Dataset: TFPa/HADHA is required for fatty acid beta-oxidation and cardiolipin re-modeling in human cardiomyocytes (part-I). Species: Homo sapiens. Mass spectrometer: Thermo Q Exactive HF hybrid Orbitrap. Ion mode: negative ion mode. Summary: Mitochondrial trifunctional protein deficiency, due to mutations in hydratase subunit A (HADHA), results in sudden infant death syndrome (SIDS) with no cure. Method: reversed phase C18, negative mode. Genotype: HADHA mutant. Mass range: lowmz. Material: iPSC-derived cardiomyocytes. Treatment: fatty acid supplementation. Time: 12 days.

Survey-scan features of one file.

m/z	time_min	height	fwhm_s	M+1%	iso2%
176.6638	7.46	1.6e5	4	-	-
875.7234	7.46	1.5e5	5	-	-
731.6305	7.47	3.1e5	4	62	-
139.0059	7.47	2.7e5	2	-	-
114.9350	7.47	2.7e5	10	-	-
872.7118	7.47	1.9e5	5	-	-
738.6259	7.47	1.7e5	3	-	-
299.0060	7.47	1.4e5	3	-	-
176.6589	7.47	2.9e5	4	-	-
173.1550	7.47	2.1e5	4	-	-
873.6788	7.47	1.8e5	5	-	-
720.6154	7.47	1.7e5	4	-	-
788.6389	7.47	1.6e5	3	-	-
774.6237	7.47	1.4e5	3	-	-
807.6008	7.48	1.1e6	6	30	-
116.0242	7.48	2.6e5	19	-	-
810.6840	7.48	2.1e5	3	-	-
952.7081	7.48	1.7e5	3	-	-
938.6924	7.48	1.4e5	3	-	-
176.9099	7.48	1.4e5	4	-	-
856.6886	7.49	5.2e5	4	59	25
846.6610	7.49	4.2e5	5	64	44
165.0400	7.49	2.3e5	4	-	-
209.0040	7.49	1.8e5	38	-	-
313.0785	7.49	1.8e5	4	-	-
782.5870	7.49	1.8e5	4	-	-
291.0076	7.49	1.8e5	11	-	-
620.5983	7.50	8.2e5	4	41	6
239.0594	7.50	2.7e5	4	-	-
728.6181	7.50	1.4e5	3	-	-
304.2466	7.50	1.5e5	6	-	-
212.1315	7.53	8.2e5	24	-	-
780.5826	7.53	7.8e5	5	61	-
121.0395	7.54	2.2e5	30	-	-
115.9195	7.55	8.4e5	5	-	-
640.5811	7.55	6.1e5	4	47	36
689.5733	7.55	3.1e5	5	46	-
116.9712	7.55	2.5e5	10	-	-
735.6274	7.55	1.8e5	4	45	-
675.5579	7.55	1.6e5	3	57	-
764.5868	7.55	1.3e5	3	65	-
212.0155	7.56	6.7e5	6	-	-
122.0348	7.56	2.3e5	11	-	-
148.0505	7.56	1.9e5	28	-	-
732.6523	7.56	1.4e5	5	-	-
116.9273	7.57	5.9e5	5	-	-
208.3533	7.57	1.5e5	8	-	-
215.8964	7.57	1.5e5	8	-	-
708.6076	7.57	1.4e5	6	-	-
212.0209	7.59	5.7e5	5	-	-
212.0839	7.61	8.2e5	38	-	-
214.0798	7.61	5.9e5	16	-	-
212.0932	7.63	2.8e5	13	-	-
122.0347	7.63	1.8e5	3	-	-
145.0508	7.63	1.8e5	29	-	-
212.1275	7.64	4.0e5	3	-	-
508.3498	7.66	1.5e5	9	-	-
115.9195	7.67	1.0e6	7	-	-
784.6238	7.67	8.2e5	6	61	-
116.9273	7.67	7.2e5	4	-	-
711.6268	7.67	2.4e5	5	48	-
645.5237	7.67	1.5e5	4	48	30
669.5685	7.68	1.1e6	4	41	9
655.5526	7.68	5.9e5	4	51	-
715.5892	7.69	3.3e5	5	-	-
212.9262	7.69	1.7e5	5	-	-
701.5734	7.69	1.9e5	5	65	-
694.6363	7.71	7.0e5	5	48	12
164.0456	7.71	2.8e5	109	-	-
420.3229	7.71	2.2e5	11	-	-
605.4468	7.71	2.1e5	7	-	-
211.2277	7.71	1.8e5	5	-	-
716.5924	7.71	1.7e5	4	-	-
708.6519	7.72	9.7e5	4	46	13
115.9197	7.72	9.5e5	4	-	-
733.6000	7.72	7.5e5	4	37	12
682.6365	7.72	5.7e5	4	51	-
118.0398	7.72	4.4e5	46	-	-
719.5844	7.72	4.2e5	5	51	11
819.6403	7.72	3.1e5	5	52	29
758.6084	7.72	2.8e5	5	-	-
684.6087	7.72	2.0e5	5	-	-
685.6112	7.72	1.8e5	5	-	-
155.0007	7.72	1.8e5	34	-	-
493.3585	7.72	1.7e5	6	-	-
389.2911	7.72	1.6e5	7	-	-
658.5911	7.72	1.5e5	4	-	-
150.0008	7.72	1.3e5	7	-	-
668.6208	7.72	3.6e5	4	45	-
759.6137	7.72	3.0e5	6	-	-
619.4620	7.72	2.9e5	8	55	-
116.0242	7.72	2.4e5	19	-	-
243.9532	7.72	2.1e5	4	-	-
383.1746	7.72	1.6e5	8	-	-
405.3040	7.72	1.5e5	7	-	-
506.3777	7.73	1.2e6	7	22	8
810.6401	7.73	4.2e5	4	59	-
577.4150	7.73	1.9e5	7	59	-
143.9903	7.73	1.7e5	25	-	-
379.2794	7.73	1.7e5	8	-	-
777.5936	7.73	1.7e5	6	57	-
805.6246	7.73	1.5e5	9	-	-
166.0321	7.74	2.1e5	21	-	-
159.9779	7.75	1.9e5	32	-	-
403.3068	7.75	1.6e5	2	-	-
215.8983	7.75	1.3e5	12	-	-
339.2329	7.76	1.5e5	7	-	-
212.0966	7.76	1.5e5	23	-	-
297.2435	7.76	1.4e5	11	-	-
116.9273	7.77	7.5e5	6	-	-
726.6624	7.77	5.6e5	3	38	15
712.6483	7.77	4.6e5	3	47	-
720.6519	7.77	2.6e5	3	68	-
379.2690	7.77	2.0e5	9	-	-
786.6367	7.77	1.8e5	4	-	-
394.2868	7.77	1.6e5	3	-	-
178.0613	7.77	1.6e5	13	-	-
171.0665	7.77	1.6e5	12	-	-
696.6078	7.77	1.4e5	4	-	-
760.6196	7.77	1.3e5	5	-	-
158.9381	7.77	1.3e5	5	-	-
439.2838	7.77	1.3e5	2	-	-
212.0557	7.77	2.6e5	10	-	-
157.0509	7.77	2.1e5	99	-	-
344.9791	7.77	1.4e5	5	-	-
212.0153	7.78	6.2e5	8	-	-
160.9729	7.79	1.9e5	28	-	-
729.6371	7.79	1.7e5	5	-	-
702.6187	7.80	2.6e5	4	-	-
114.9350	7.80	2.4e5	21	-	-
694.6362	7.81	7.6e5	5	49	-
711.6269	7.81	1.9e5	5	-	-
212.9243	7.81	1.3e5	4	-	-
211.2298	7.81	1.3e5	5	-	-
680.6205	7.81	4.2e5	5	44	-
794.5993	7.81	2.1e5	4	70	41
684.6076	7.81	1.7e5	5	-	-
208.3512	7.81	1.7e5	20	-	-
670.5922	7.82	6.6e5	5	39	30
697.6109	7.82	6.0e5	5	48	15
212.1339	7.82	5.5e5	4	15	-
395.2656	7.82	1.9e5	19	-	-
211.2255	7.82	1.4e5	3	-	-
685.6112	7.84	1.5e5	5	-	-
116.9273	7.85	7.2e5	2	-	-
331.2674	7.85	3.3e5	27	24	-
508.3498	7.85	2.0e5	9	38	-
901.7391	7.85	1.4e5	4	73	-
144.0556	7.87	3.0e5	126	-	-
115.9195	7.87	9.4e5	4	-	-
212.1279	7.87	5.7e5	8	-	-
817.6523	7.87	3.3e5	4	58	-
121.0395	7.87	1.8e5	2	-	-
119.9458	7.88	4.1e5	26	-	-
220.0196	7.89	2.1e5	26	-	-
211.2285	7.89	1.5e5	5	-	-
212.9265	7.89	1.5e5	5	-	-
212.1343	7.90	4.5e5	3	-	-
116.9333	7.90	1.3e5	12	-	-
194.9880	7.90	1.3e5	5	-	-
116.9273	7.90	6.9e5	3	-	-
143.9904	7.90	2.0e5	6	-	-
394.2630	7.91	8.4e5	25	-	-
481.3307	7.92	2.6e5	11	48	40
405.3042	7.92	1.5e5	5	-	-
218.0060	7.92	1.5e5	18	-	-
116.9712	7.92	2.5e5	18	-	-
223.0197	7.92	1.6e5	17	-	-
245.0677	7.93	1.4e5	3	-	-
159.9746	7.94	7.3e5	35	-	-
114.9350	7.94	2.8e5	11	-	-
239.0594	7.94	2.6e5	5	-	-
165.0400	7.94	1.9e5	4	-	-
102.9307	7.94	1.6e5	13	-	-
141.0001	7.96	4.9e5	6	-	-
212.0899	7.96	4.1e5	84	-	-
187.0091	7.96	3.0e5	27	-	-
276.9916	7.96	2.4e5	26	-	-
203.0227	7.96	1.9e5	6	-	-
116.9196	7.96	1.7e5	9	-	-
220.9597	7.96	1.5e5	6	-	-
672.5774	7.97	1.1e6	5	13	-
417.3222	7.97	6.8e5	7	37	-
101.9325	7.97	6.2e5	25	-	-
479.4832	7.97	2.8e5	4	-	-
256.0830	7.97	2.4e5	4	-	-
256.9592	7.97	1.5e5	4	-	-
139.0059	7.98	1.1e6	10	-	-
293.1759	7.98	1.1e6	24	-	-
112.9844	7.98	8.5e5	46	-	-
141.0521	7.98	4.3e5	5	-	-
270.9749	7.98	2.4e5	27	-	-
722.9751	7.98	2.3e5	3	-	-
262.9762	7.98	2.1e5	8	-	-
687.5617	7.98	8.9e5	6	-	-
663.5424	7.98	7.0e5	4	-	-
683.2416	7.98	5.9e5	4	-	-
393.2847	7.98	4.8e5	7	-	-
167.3965	7.98	3.8e5	5	-	-
132.0555	7.98	3.2e5	32	-	-
284.9905	7.98	3.2e5	12	-	-
291.0072	7.98	2.5e5	3	-	-
669.8835	7.98	2.5e5	3	-	-
678.7046	7.98	2.4e5	3	-	-
167.6471	7.98	1.3e5	6	-	-
171.1466	7.99	9.3e5	4	-	-
116.9273	7.99	9.2e5	9	-	-
214.0803	7.99	5.8e5	3	-	-
171.1513	7.99	5.3e5	4	-	-
709.6002	7.99	3.7e5	5	30	-
777.5939	7.99	3.0e5	7	-	-
167.6429	7.99	2.9e5	4	-	-
879.8022	7.99	2.4e5	3	-	-
670.5371	7.99	1.6e5	4	-	-
141.0125	7.99	1.4e5	3	-	-
683.9092	8.00	6.5e5	4	49	-
167.3919	8.00	6.4e5	5	-	-
819.6395	8.00	5.7e5	5	74	-
507.3747	8.00	4.0e5	7	-	-
379.2797	8.00	2.6e5	3	-	-
134.0348	8.00	2.4e5	57	-	-
325.1842	8.00	6.7e5	5	17	-
188.9709	8.00	5.8e5	41	-	-
311.1686	8.00	5.2e5	5	-	-
683.2751	8.00	4.0e5	3	-	-
688.5644	8.00	3.2e5	4	-	-
339.1998	8.00	2.7e5	5	-	-
164.8849	8.00	2.4e5	4	-	-
294.1793	8.00	2.3e5	6	-	-
907.8333	8.00	2.0e5	3	68	-
164.8888	8.00	1.4e5	3	-	-
377.2587	8.01	1.3e5	3	-	-
697.4639	8.02	3.2e5	4	39	-
121.0395	8.02	2.2e5	34	-	-
120.0555	8.03	4.5e5	135	-	-
156.9800	8.03	3.4e5	4	-	-
828.6500	8.03	3.1e5	4	59	-
223.0197	8.03	1.4e5	6	-	-
212.1292	8.04	8.0e5	4	12	-
493.3593	8.04	2.6e5	8	-	-
303.2330	8.04	2.3e5	20	-	-
122.0348	8.04	2.2e5	7	-	-
379.2691	8.04	2.1e5	9	-	-
822.6140	8.04	1.9e5	2	-	-
735.6159	8.04	1.7e5	3	52	-
299.0061	8.04	1.4e5	2	-	-
106.0398	8.05	5.1e5	199	-	-
710.6247	8.05	2.5e5	4	-	-
114.9350	8.05	2.2e5	14	-	-
171.0664	8.05	1.5e5	8	-	-
737.6434	8.06	2.8e5	4	45	-
226.0902	8.06	1.4e5	10	-	-
369.1590	8.07	1.4e5	7	-	-
734.6683	8.08	9.4e5	4	49	17
720.6519	8.08	7.3e5	4	46	15
134.8935	8.08	7.1e5	6	-	-
735.4800	8.08	6.4e5	5	94	-
212.0209	8.08	5.7e5	3	-	-
711.9770	8.08	2.4e5	4	-	-
136.8906	8.08	2.2e5	5	-	-
666.6414	8.09	9.4e5	5	46	14
652.6256	8.09	8.1e5	4	48	13
212.1003	8.09	1.6e5	7	-	-
118.0035	8.10	1.6e5	34	-	-
156.0557	8.10	1.4e5	6	-	-
712.6303	8.11	8.1e5	6	26	-
345.1372	8.11	2.0e5	7	-	-
211.2286	8.11	1.9e5	4	-	-
212.9255	8.11	1.7e5	4	-	-
212.1293	8.11	6.9e5	2	-	-
212.0899	8.11	3.8e5	27	-	-
808.6137	8.13	4.0e5	5	58	14
177.1629	8.13	2.9e5	4	-	-
577.4149	8.13	2.5e5	15	-	-
806.6271	8.13	1.7e5	7	-	-
173.6590	8.13	1.7e5	4	-	-
177.1677	8.13	1.7e5	4	-	-
508.3758	8.13	1.3e5	3	-	-
718.6731	8.15	1.5e5	3	-	-
239.0953	8.15	1.3e5	6	-	-
819.6404	8.15	5.0e5	11	62	24
1048.2975	8.15	2.3e5	3	136	-
383.1746	8.16	2.2e5	19	-	-
620.4643	8.16	2.1e5	9	23	-
778.5960	8.16	1.9e5	8	-	-
180.8699	8.16	1.7e5	4	-	-
717.6050	8.16	1.5e5	3	38	-
253.2171	8.16	1.5e5	10	-	-
359.1536	8.17	2.8e5	16	-	-
212.1278	8.18	5.8e5	3	-	-
215.8965	8.18	1.6e5	13	-	-
212.0652	8.20	8.8e5	131	-	-
212.9255	8.20	2.0e5	4	-	-
212.1320	8.21	8.1e5	5	11	-
465.3263	8.21	1.5e5	14	-	-
341.1276	8.22	1.7e5	9	-	-
619.4620	8.23	5.1e5	12	-	-
605.4470	8.23	3.5e5	7	-	-
805.6243	8.23	3.2e5	8	56	-
764.5798	8.23	1.4e5	5	-	-
473.2827	8.23	2.0e5	10	22	-
107.0238	8.25	1.4e5	6	-	-
144.0192	8.26	1.3e5	6	-	-
763.5780	8.27	1.8e5	9	-	-
788.5462	8.27	1.5e5	8	-	-
117.0446	8.27	1.3e5	6	-	-
212.1287	8.28	7.2e5	8	-	-
115.9195	8.28	7.0e5	3	-	-
212.0154	8.28	7.0e5	9	-	-
122.0347	8.28	1.7e5	7	-	-
239.0594	8.30	3.5e5	4	-	-
132.0556	8.30	3.3e5	89	-	-
697.5997	8.30	3.0e5	4	46	-
165.0400	8.30	2.2e5	4	-	-
178.0613	8.30	1.5e5	24	-	-
134.8935	8.30	9.5e5	3	-	-
112.9844	8.30	4.9e5	6	-	-
136.8905	8.30	3.0e5	4	-	-
150.0008	8.30	1.5e5	8	-	-
212.1339	8.31	5.8e5	11	-	-
313.0785	8.31	2.2e5	4	-	-
118.0399	8.32	4.5e5	91	-	-
212.0999	8.32	1.4e5	5	-	-
115.0752	8.32	1.4e5	7	-	-
141.0521	8.32	1.6e5	12	-	-
263.9499	8.32	1.3e5	6	-	-
115.9195	8.33	9.2e5	3	-	-
710.6679	8.33	1.8e5	5	43	-
160.9728	8.33	1.6e5	13	-	-
395.2656	8.33	1.4e5	8	-	-
112.9844	8.34	7.2e5	5	-	-
116.9273	8.34	6.4e5	7	-	-
276.9917	8.34	1.7e5	9	-	-
119.9458	8.35	2.8e5	7	-	-
122.0347	8.35	1.9e5	5	-	-
223.0198	8.35	1.4e5	14	-	-
209.0040	8.35	1.4e5	10	27	-
696.6516	8.35	1.3e5	4	-	-
146.9649	8.35	1.0e6	7	-	-
394.2630	8.35	6.1e5	12	-	-
101.9325	8.35	5.0e5	12	-	-
156.9800	8.35	2.8e5	14	-	-
212.0933	8.35	2.6e5	33	-	-
119.0239	8.35	2.6e5	78	-	-
159.9780	8.35	2.1e5	14	18	-
284.9906	8.35	1.7e5	12	-	-
481.3310	8.35	1.5e5	8	23	53
116.9713	8.35	1.5e5	6	-	-
102.9307	8.35	1.4e5	11	-	-
212.1311	8.36	8.1e5	5	-	-
220.0197	8.36	1.8e5	10	-	-
114.9350	8.37	2.2e5	6	-	-
270.9749	8.37	1.6e5	9	-	-
749.9973	8.38	3.2e5	6	-	-
698.4727	8.40	2.0e5	5	101	-
115.9195	8.40	6.9e5	14	-	-
749.4955	8.40	3.4e5	6	41	-
369.1589	8.40	1.4e5	16	-	-
134.8935	8.41	9.6e5	3	-	-
136.8905	8.41	3.3e5	4	-	-
736.4880	8.42	6.6e5	4	95	-
212.9267	8.42	2.3e5	7	-	-
712.4832	8.43	3.1e5	7	44	-
116.9273	8.43	4.7e5	12	-	-
158.9381	8.43	1.4e5	10	-	-
290.9690	8.43	1.4e5	2	-	-
711.4801	8.46	9.5e5	6	69	-
212.0183	8.46	8.4e5	23	-	-
294.1795	8.46	1.6e5	11	-	-
214.0798	8.47	6.4e5	120	-	-
212.0523	8.47	1.4e5	7	-	-
255.0726	8.48	2.2e5	17	-	-
465.3264	8.48	1.6e5	9	-	-
473.2827	8.48	2.2e5	13	39	-
208.3516	8.48	1.5e5	20	-	-
619.4621	8.49	4.0e5	9	57	-
359.1536	8.49	2.8e5	13	-	-
114.9350	8.49	1.9e5	5	-	-
890.6260	8.49	1.7e5	6	63	-
341.1278	8.49	1.6e5	9	-	-
316.1041	8.50	4.7e5	13	23	-
298.1299	8.50	3.7e5	13	-	-
507.3755	8.50	3.4e5	11	36	-
777.5934	8.50	2.6e5	10	74	-
577.4150	8.50	2.2e5	11	49	-
155.0703	8.50	1.9e5	17	-	-
891.6804	8.50	1.7e5	7	60	-
256.0829	8.50	1.6e5	11	-	-
150.0008	8.50	1.4e5	12	-	-
451.3110	8.50	1.3e5	4	-	-
819.6405	8.51	4.8e5	8	78	26
383.1746	8.51	2.9e5	11	16	-
806.6277	8.51	1.9e5	11	-	-
339.2000	8.51	1.8e5	22	-	-
211.2277	8.51	2.3e5	6	-	-
239.0953	8.51	1.4e5	10	-	-
297.2436	8.52	1.7e5	16	-	-
212.0985	8.52	1.3e5	7	-	-
212.1282	8.53	6.8e5	8	13	-
141.0001	8.54	5.5e5	60	-	-
